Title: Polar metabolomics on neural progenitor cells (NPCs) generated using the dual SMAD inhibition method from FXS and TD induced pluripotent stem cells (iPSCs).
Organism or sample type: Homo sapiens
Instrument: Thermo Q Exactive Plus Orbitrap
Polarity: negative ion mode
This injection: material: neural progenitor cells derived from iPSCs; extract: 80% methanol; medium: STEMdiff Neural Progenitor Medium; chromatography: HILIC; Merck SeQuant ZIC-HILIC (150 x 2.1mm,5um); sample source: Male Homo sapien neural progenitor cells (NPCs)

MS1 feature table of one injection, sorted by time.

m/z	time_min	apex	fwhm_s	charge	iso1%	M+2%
182.963	4.12	1.5e5	64	-	-	-
221.068	4.12	1.5e5	7	-	-	-
179.093	4.12	1.3e5	13	-	-	-
134.046	4.15	3.3e5	11	-	-	-
394.067	4.15	2.9e5	15	-	-	-
117.019	4.17	5.1e5	4	-	-	-
226.073	4.17	2.7e5	3	-	-	-
220.084	4.17	2.0e5	3	-	-	-
264.100	4.17	1.8e5	6	-	-	-
220.112	4.17	1.7e5	9	-	-	-
103.039	4.17	1.6e5	36	-	-	-
242.068	4.17	1.3e5	9	-	-	-
134.046	4.22	2.6e5	9	-	-	-
135.970	4.22	2.4e5	87	-	-	-
106.036	4.22	2.0e5	13	-	-	-
498.041	4.22	1.6e5	20	-	-	-
91.039	4.22	1.5e5	66	-	-	-
260.094	4.22	5.9e5	21	-	-	-
463.192	4.24	8.5e5	17	1	21	8
304.084	4.24	2.9e5	17	1	7	-
112.984	4.24	2.4e5	121	-	-	-
326.066	4.24	1.8e5	20	1	25	-
431.189	4.27	1.2e5	27	-	-	-
79.955	4.29	1.6e5	18	-	-	-
83.032	4.29	1.4e5	46	-	-	-
220.112	4.31	1.9e5	11	-	-	-
189.003	4.34	2.9e5	16	-	-	-
103.998	4.34	1.8e5	134	-	-	-
410.113	4.34	1.4e5	13	-	-	-
74.023	4.36	9.6e5	51	-	-	-
439.212	4.36	8.2e5	16	1	21	-
110.974	4.36	4.6e5	11	-	-	-
100.998	4.36	4.6e5	13	-	-	-
76.987	4.36	3.9e5	20	-	-	-
154.086	4.36	1.4e5	7	-	-	-
107.049	4.41	3.5e5	54	-	-	-
252.100	4.41	2.7e5	3	-	-	-
549.174	4.41	1.3e5	11	1	28	-
445.200	4.41	4.3e5	11	1	23	5
249.055	4.41	2.1e5	20	1	9	-
244.100	4.41	1.2e5	14	-	-	-
322.077	4.43	7.8e5	18	1	9	-
134.046	4.43	3.7e5	11	-	-	-
461.194	4.43	2.9e5	14	1	21	-
73.028	4.43	2.7e5	63	-	-	-
71.012	4.43	1.2e5	9	-	-	-
146.081	4.46	4.1e5	18	-	-	-
217.073	4.46	2.9e5	9	-	-	-
321.081	4.46	2.0e5	20	-	-	-
400.055	4.48	4.2e5	21	1	19	-
182.046	4.48	2.3e5	30	-	-	-
220.084	4.48	2.0e5	9	-	-	-
170.046	4.48	2.0e5	33	-	-	-
153.066	4.48	1.7e5	61	-	-	-
216.052	4.48	1.6e5	9	-	-	-
219.100	4.48	1.6e5	17	-	-	-
214.109	4.48	1.5e5	11	-	-	-
139.014	4.48	1.4e5	28	-	-	-
176.065	4.48	1.4e5	11	-	-	-
206.068	4.48	1.4e5	16	-	-	-
254.080	4.48	1.3e5	16	-	-	-
204.052	4.48	1.3e5	7	-	-	-
207.052	4.48	1.3e5	17	-	-	-
197.058	4.48	1.2e5	13	-	-	-
163.069	4.48	1.2e5	17	-	-	-
94.003	4.50	1.0e6	9	-	-	-
76.003	4.50	7.9e5	7	-	-	-
117.020	4.50	6.0e5	14	-	-	-
104.024	4.50	5.1e5	10	-	-	-
137.046	4.50	4.8e5	17	-	-	-
109.003	4.50	3.1e5	10	-	-	-
123.030	4.50	2.9e5	23	-	-	-
165.041	4.50	2.9e5	28	-	-	-
85.003	4.50	2.7e5	9	-	-	-
164.057	4.50	2.2e5	13	-	-	-
118.003	4.50	2.1e5	9	-	-	-
174.041	4.50	1.8e5	30	-	-	-
215.068	4.50	1.7e5	24	-	-	-
217.084	4.50	1.6e5	13	-	-	-
149.071	4.50	1.4e5	31	-	-	-
186.041	4.50	1.4e5	14	-	-	-
176.093	4.50	1.3e5	7	-	-	-
240.085	4.51	6.2e5	18	-	-	-
281.099	4.53	4.0e5	18	-	-	-
392.069	4.53	1.9e5	24	1	14	-
262.067	4.53	1.7e5	21	-	-	-
459.197	4.53	1.5e5	14	-	-	-
251.079	4.58	2.0e5	17	-	-	-
92.013	4.58	1.7e5	9	-	-	-
127.014	4.58	1.6e5	28	-	-	-
123.038	4.58	1.5e5	28	-	-	-
296.127	4.58	1.3e5	6	-	-	-
82.048	4.58	1.2e5	17	-	-	-
117.019	4.60	4.8e5	6	-	-	-
82.953	4.60	3.1e5	10	-	-	-
112.003	4.60	1.3e5	14	-	-	-
148.006	4.62	1.6e5	16	-	-	-
84.950	4.62	1.2e5	9	-	-	-
117.019	4.65	4.2e5	4	-	-	-
198.954	4.67	2.8e5	56	-	-	-
181.050	4.69	9.9e5	16	-	-	-
191.019	4.72	1.4e5	40	-	-	-
343.073	4.74	1.9e5	17	1	25	-
190.072	4.77	1.1e6	20	1	12	-
178.017	4.77	1.8e5	16	-	-	-
122.024	4.77	1.5e5	47	-	-	-
180.066	4.77	1.3e5	13	-	-	-
243.062	4.79	1.7e5	5	-	-	-
338.037	4.81	5.0e5	13	1	17	8
204.064	4.81	1.9e5	17	-	-	-
351.133	4.84	6.0e5	13	1	20	-
147.044	4.84	2.8e5	14	-	-	-
185.111	4.84	1.8e5	99	-	-	-
94.989	4.84	1.8e5	13	-	-	-
129.018	4.84	1.2e5	16	-	-	-
206.068	4.86	1.4e5	4	-	-	-
122.032	4.88	1.7e5	58	-	-	-
212.075	4.91	1.8e5	167	-	-	-
220.936	4.93	1.3e5	33	-	-	-
213.089	4.96	1.1e6	10	-	-	-
210.078	4.96	9.2e5	10	-	-	-
184.062	4.96	9.2e5	10	-	-	-
225.089	4.96	8.6e5	5	1	10	-
216.089	4.96	8.3e5	16	-	-	-
201.078	4.96	8.3e5	10	-	-	-
214.073	4.96	8.1e5	10	-	-	-
185.082	4.96	7.8e5	16	-	-	-
94.003	4.96	7.8e5	10	-	-	-
158.046	4.96	7.7e5	9	-	-	-
228.089	4.96	7.6e5	5	-	-	-
188.057	4.96	7.2e5	7	-	-	-
212.094	4.96	6.9e5	14	-	-	-
117.020	4.96	6.7e5	6	-	-	-
178.061	4.96	6.3e5	10	-	-	-
196.062	4.96	6.3e5	10	-	-	-
174.078	4.96	6.2e5	10	-	-	-
203.093	4.96	6.0e5	16	-	-	-
191.093	4.96	5.9e5	16	-	-	-
179.057	4.96	5.5e5	9	-	-	-
132.019	4.96	5.4e5	9	-	-	-
243.100	4.96	5.2e5	5	-	-	-
237.089	4.96	5.2e5	9	-	-	-
211.073	4.96	5.0e5	10	-	-	-
239.105	4.96	5.0e5	4	-	-	-
229.084	4.96	4.5e5	5	-	-	-
188.093	4.96	4.4e5	14	-	-	-
169.051	4.96	4.4e5	13	-	-	-
177.041	4.96	4.4e5	10	-	-	-
115.014	4.96	4.2e5	7	-	-	-
255.100	4.96	4.1e5	7	-	-	-
143.035	4.96	4.1e5	9	-	-	-
241.084	4.96	4.0e5	5	-	-	-
151.061	4.96	4.0e5	9	-	-	-
182.046	4.96	4.0e5	6	-	-	-
176.057	4.96	3.8e5	10	-	-	-
218.068	4.96	3.7e5	10	-	-	-
226.073	4.96	3.6e5	5	-	-	-
201.089	4.96	3.6e5	9	-	-	-
232.084	4.96	3.6e5	4	-	-	-
257.116	4.96	3.4e5	4	-	-	-
172.070	4.96	3.4e5	9	-	-	-
149.035	4.96	3.3e5	9	-	-	-
170.046	4.96	3.2e5	9	-	-	-
242.105	4.96	3.2e5	14	-	-	-
189.041	4.96	3.2e5	9	-	-	-
223.073	4.96	3.2e5	5	-	-	-
219.088	4.96	3.0e5	10	-	-	-
172.051	4.96	3.0e5	10	-	-	-
187.073	4.96	3.0e5	6	-	-	-
224.094	4.96	2.9e5	10	-	-	-
217.073	4.96	2.9e5	9	-	-	-
253.084	4.96	2.8e5	4	-	-	-
212.057	4.96	2.7e5	10	-	-	-
109.003	4.96	2.7e5	14	-	-	-
215.093	4.96	2.6e5	13	-	-	-
197.083	4.96	2.6e5	10	-	-	-
148.062	4.96	2.5e5	13	-	-	-
252.100	4.96	2.5e5	13	-	-	-
119.035	4.96	2.4e5	13	-	-	-
141.029	4.96	2.4e5	9	-	-	-
244.084	4.96	2.4e5	10	-	-	-
266.116	4.96	2.4e5	4	-	-	-
174.041	4.96	2.4e5	11	-	-	-
100.998	4.96	2.3e5	6	-	-	-
197.057	4.96	2.3e5	6	-	-	-
144.019	4.96	2.3e5	13	-	-	-
187.098	4.96	2.3e5	13	-	-	-
194.056	4.96	2.2e5	10	-	-	-
217.084	4.96	2.2e5	9	-	-	-
216.052	4.96	2.2e5	7	-	-	-
152.082	4.96	2.2e5	10	-	-	-
192.077	4.96	2.1e5	7	-	-	-
207.088	4.96	2.1e5	9	-	-	-
215.068	4.96	2.1e5	13	-	-	-
239.069	4.96	2.1e5	6	-	-	-
234.100	4.96	2.1e5	3	-	-	-
206.068	4.96	2.0e5	7	-	-	-
171.030	4.96	2.0e5	4	-	-	-
259.095	4.96	2.0e5	5	-	-	-
192.088	4.96	2.0e5	4	-	-	-
124.014	4.96	2.0e5	11	-	-	-
220.084	4.96	1.9e5	9	-	-	-
231.100	4.96	1.9e5	5	-	-	-
182.056	4.96	1.9e5	13	-	-	-
127.014	4.96	1.8e5	9	-	-	-
176.093	4.96	1.8e5	7	-	-	-
139.061	4.96	1.8e5	11	-	-	-
214.109	4.96	1.8e5	10	-	-	-
154.025	4.96	1.7e5	4	-	-	-
221.068	4.96	1.7e5	5	-	-	-
121.003	4.96	1.7e5	14	-	-	-
238.085	4.96	1.7e5	5	-	-	-
178.072	4.96	1.6e5	7	-	-	-
201.041	4.96	1.6e5	6	-	-	-
181.072	4.96	1.6e5	9	-	-	-
156.041	4.96	1.6e5	9	-	-	-
294.111	4.96	1.6e5	10	-	-	-
139.014	4.96	1.6e5	14	-	-	-
281.116	4.96	1.5e5	14	-	-	-
163.050	4.96	1.5e5	9	-	-	-
129.029	4.96	1.5e5	13	-	-	-
124.059	4.96	1.5e5	67	-	-	-
85.003	4.96	1.5e5	11	-	-	-
215.105	4.96	1.4e5	7	-	-	-
85.039	4.96	1.4e5	21	-	-	-
280.096	4.96	1.4e5	9	-	-	-
131.060	4.96	1.4e5	11	-	-	-
254.105	4.96	1.3e5	4	-	-	-
150.022	4.96	1.3e5	14	-	-	-
80.010	4.96	1.3e5	14	-	-	-
204.052	4.96	1.3e5	6	-	-	-
110.071	4.96	1.3e5	17	-	-	-
163.069	4.96	1.3e5	7	-	-	-
215.057	4.96	1.3e5	7	-	-	-
82.048	4.96	1.2e5	11	-	-	-
254.116	4.96	1.2e5	6	-	-	-
250.085	4.96	1.2e5	9	-	-	-
217.109	4.96	1.2e5	7	-	-	-
162.959	4.98	2.9e5	43	-	-	-
149.071	4.98	1.5e5	9	-	-	-
206.046	4.98	1.2e5	9	-	-	-
154.946	5.00	3.6e5	36	-	-	-
170.996	5.00	3.5e5	117	-	-	-
173.957	5.00	1.2e5	7	-	-	-
74.023	5.03	9.2e5	10	-	-	-
116.034	5.03	5.0e5	24	-	-	-
134.046	5.03	2.5e5	31	-	-	-
158.126	5.03	1.2e5	10	-	-	-
89.020	5.05	9.0e5	7	-	-	-
199.037	5.05	4.3e5	16	-	-	-
91.039	5.05	3.2e5	20	-	-	-
298.914	5.05	1.8e5	49	-	-	-
258.079	5.07	1.8e5	10	1	23	-
76.969	5.10	1.1e6	7	-	-	-
96.968	5.10	2.3e5	61	-	-	-
162.022	5.10	2.0e5	13	-	-	-
171.102	5.10	1.6e5	37	-	-	-
348.953	5.10	1.6e5	16	1	15	-
117.019	5.12	9.9e5	4	-	-	-
155.035	5.12	5.7e5	6	-	-	-
118.003	5.12	4.2e5	6	-	-	-
192.997	5.12	4.2e5	11	-	-	-
252.100	5.12	3.2e5	3	-	-	-
215.093	5.12	2.9e5	6	-	-	-
227.105	5.12	2.8e5	3	-	-	-
109.003	5.12	2.7e5	7	-	-	-
257.116	5.12	2.6e5	3	-	-	-
258.100	5.12	2.5e5	4	-	-	-
242.068	5.12	2.3e5	4	-	-	-
119.048	5.12	2.1e5	4	-	-	-
282.111	5.12	2.1e5	3	-	-	-
268.096	5.12	2.1e5	3	-	-	-
220.084	5.12	2.0e5	3	-	-	-
197.057	5.12	2.0e5	6	-	-	-
189.089	5.12	1.8e5	4	-	-	-
273.111	5.12	1.7e5	4	-	-	-
199.098	5.12	1.7e5	26	-	-	-
270.111	5.12	1.6e5	4	-	-	-
199.081	5.12	1.6e5	6	-	-	-
231.089	5.12	1.6e5	4	-	-	-
306.111	5.12	1.6e5	4	-	-	-
265.085	5.12	1.5e5	4	-	-	-
195.067	5.12	1.5e5	6	-	-	-
283.131	5.12	1.4e5	4	-	-	-
283.095	5.12	1.3e5	4	-	-	-
248.115	5.12	1.3e5	4	-	-	-
258.110	5.12	1.2e5	7	-	-	-
280.132	5.12	1.2e5	4	-	-	-
228.053	5.12	1.2e5	4	-	-	-
232.120	5.12	1.2e5	4	-	-	-
243.063	5.12	1.2e5	4	-	-	-
221.012	5.13	1.4e5	10	-	-	-
115.020	5.15	4.8e5	11	-	-	-
71.012	5.15	3.1e5	17	-	-	-
287.990	5.15	3.0e5	14	-	-	-
88.616	5.15	2.3e5	10	-	-	-
89.433	5.15	2.3e5	13	-	-	-
257.925	5.15	1.5e5	13	-	-	-
117.019	5.17	2.7e5	6	-	-	-
122.966	5.17	1.6e5	46	-	-	-
269.979	5.17	3.6e5	14	-	-	-
366.964	5.19	3.5e5	13	1	18	-
289.986	5.19	2.0e5	11	1	10	-
271.975	5.19	1.7e5	13	-	-	-
290.983	5.19	1.3e5	13	-	-	-
103.039	5.22	5.9e5	19	-	-	-
258.921	5.22	3.4e5	47	-	-	-
276.932	5.22	2.0e5	32	-	-	-
228.932	5.22	1.6e5	27	-	-	-
74.023	5.24	9.8e5	24	-	-	-
226.083	5.24	3.3e5	20	1	6	-
251.071	5.24	3.0e5	15	-	-	-
92.032	5.24	2.7e5	23	-	-	-
102.055	5.24	2.2e5	31	-	-	-
96.044	5.24	2.1e5	17	-	-	-
336.899	5.24	2.0e5	37	-	-	-
232.925	5.24	1.9e5	33	-	-	-
119.024	5.27	1.0e6	23	-	-	-
138.030	5.27	8.5e5	16	-	-	-
89.026	5.27	8.3e5	16	-	-	-
147.030	5.27	7.1e5	23	-	-	-
117.020	5.27	7.0e5	6	-	-	-
200.094	5.27	6.6e5	17	-	-	-
132.019	5.27	6.3e5	10	-	-	-
115.014	5.27	6.0e5	7	-	-	-
162.078	5.27	5.5e5	16	-	-	-
205.073	5.27	5.0e5	30	-	-	-
162.030	5.27	4.5e5	16	-	-	-
199.062	5.27	4.1e5	9	-	-	-
143.035	5.27	4.1e5	7	-	-	-
203.057	5.27	4.1e5	10	-	-	-
239.105	5.27	3.9e5	9	-	-	-
122.071	5.27	3.9e5	30	-	-	-
170.046	5.27	3.3e5	9	-	-	-
117.045	5.27	3.3e5	11	-	-	-
213.078	5.27	3.2e5	9	-	-	-
100.998	5.27	3.2e5	7	-	-	-
109.003	5.27	3.1e5	6	-	-	-
182.046	5.27	3.0e5	9	-	-	-
115.029	5.27	2.9e5	7	-	-	-
147.055	5.27	2.9e5	7	-	-	-
72.992	5.27	2.9e5	16	-	-	-
217.073	5.27	2.8e5	14	-	-	-
220.084	5.27	2.7e5	3	-	-	-
190.062	5.27	2.6e5	7	-	-	-
136.014	5.27	2.6e5	23	-	-	-
144.019	5.27	2.6e5	13	-	-	-
180.041	5.27	2.3e5	14	-	-	-
108.032	5.27	2.2e5	11	-	-	-
197.057	5.27	2.2e5	7	-	-	-
89.034	5.27	2.0e5	10	-	-	-
192.088	5.27	2.0e5	6	-	-	-
174.041	5.27	2.0e5	7	-	-	-
216.052	5.27	2.0e5	7	-	-	-
153.066	5.27	2.0e5	21	-	-	-
156.040	5.27	2.0e5	6	-	-	-
209.067	5.27	1.9e5	6	-	-	-
215.057	5.27	1.9e5	7	-	-	-
245.079	5.27	1.8e5	4	-	-	-
214.109	5.27	1.8e5	16	-	-	-
129.029	5.27	1.7e5	16	-	-	-
187.098	5.27	1.7e5	14	-	-	-
141.020	5.27	1.7e5	6	-	-	-
206.068	5.27	1.7e5	16	-	-	-
188.082	5.27	1.7e5	6	-	-	-
139.061	5.27	1.7e5	16	-	-	-
149.071	5.27	1.6e5	17	-	-	-
108.044	5.27	1.6e5	71	-	-	-
127.014	5.27	1.6e5	21	-	-	-
257.079	5.27	1.6e5	7	-	-	-
207.052	5.27	1.5e5	7	-	-	-
102.018	5.27	1.5e5	10	-	-	-
190.081	5.27	1.5e5	11	-	-	-
175.098	5.27	1.5e5	6	-	-	-
170.071	5.27	1.4e5	6	-	-	-
119.043	5.27	1.4e5	7	-	-	-
256.095	5.27	1.4e5	8	-	-	-
186.041	5.27	1.3e5	9	-	-	-
285.111	5.27	1.3e5	9	-	-	-
176.065	5.27	1.2e5	13	-	-	-
283.164	5.27	2.3e5	9	1	13	-
182.963	5.29	1.6e5	16	-	-	-
206.046	5.29	1.2e5	7	-	-	-
117.019	5.31	4.9e5	4	-	-	-
146.965	5.31	3.5e5	6	-	-	-
107.036	5.31	3.3e5	6	-	-	-
89.031	5.31	2.4e5	11	-	-	-
164.057	5.31	1.8e5	11	-	-	-
90.970	5.31	1.2e5	17	-	-	-
96.976	5.34	2.7e5	61	-	-	-
313.931	5.34	1.7e5	9	-	-	-
322.069	5.36	6.5e5	5	1	9	-
235.953	5.36	3.3e5	9	-	-	-
124.047	5.36	2.2e5	123	-	-	-
152.001	5.36	1.6e5	11	-	-	-
171.102	5.36	1.2e5	16	-	-	-
299.066	5.36	2.9e5	6	-	-	-
489.034	5.36	2.7e5	6	1	27	-
76.969	5.38	1.0e6	31	-	-	-
80.964	5.38	4.5e5	16	-	-	-
